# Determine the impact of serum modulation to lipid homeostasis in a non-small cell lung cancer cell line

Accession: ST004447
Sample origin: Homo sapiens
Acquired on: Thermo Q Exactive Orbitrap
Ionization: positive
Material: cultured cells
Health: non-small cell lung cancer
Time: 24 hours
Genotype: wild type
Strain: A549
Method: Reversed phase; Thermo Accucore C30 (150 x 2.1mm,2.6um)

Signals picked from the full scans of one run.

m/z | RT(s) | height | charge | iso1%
779.557 | 1150 | 3.6e5 | 1 | 33
342.299 | 1150 | 3.4e5 | - | -
780.581 | 1150 | 2.8e5 | - | -
1116.353 | 1150 | 2.8e5 | 1 | 54
625.590 | 1150 | 2.2e5 | - | -
799.533 | 1150 | 2.1e5 | - | -
872.675 | 1150 | 1.6e5 | - | -
622.580 | 1150 | 1.5e5 | - | -
663.567 | 1151 | 3.3e5 | 1 | 49
623.584 | 1151 | 3.0e5 | - | -
621.577 | 1151 | 2.3e5 | - | -
784.560 | 1151 | 1.8e5 | - | -
619.570 | 1151 | 1.5e5 | - | -
850.672 | 1151 | 1.4e5 | - | -
800.556 | 1151 | 1.3e5 | - | -
854.685 | 1151 | 1.1e5 | - | -
728.618 | 1151 | 9.5e5 | - | -
1368.381 | 1151 | 8.6e5 | 1 | 128
707.571 | 1151 | 3.7e5 | 1 | 41
618.507 | 1151 | 3.4e5 | 1 | 36
893.673 | 1151 | 3.2e5 | - | -
673.601 | 1151 | 1.3e5 | - | -
881.704 | 1151 | 1.2e5 | - | -
860.614 | 1152 | 1.3e5 | - | -
719.610 | 1152 | 1.2e5 | - | -
818.224 | 1153 | 2.1e5 | 1 | 79
1131.294 | 1153 | 1.9e5 | - | -
689.582 | 1153 | 1.7e5 | - | -
890.663 | 1153 | 3.9e5 | 1 | 55
808.622 | 1153 | 1.4e5 | - | -
612.163 | 1153 | 1.1e5 | - | -
895.680 | 1154 | 3.9e5 | 1 | 59
898.690 | 1154 | 1.5e5 | 1 | 77
809.627 | 1154 | 1.3e5 | - | -
621.592 | 1155 | 1.1e6 | 1 | 38
799.595 | 1155 | 5.5e5 | 1 | 46
551.550 | 1155 | 2.5e5 | - | -
744.556 | 1155 | 2.0e5 | - | -
1132.292 | 1155 | 1.7e5 | - | -
580.593 | 1155 | 1.6e5 | - | -
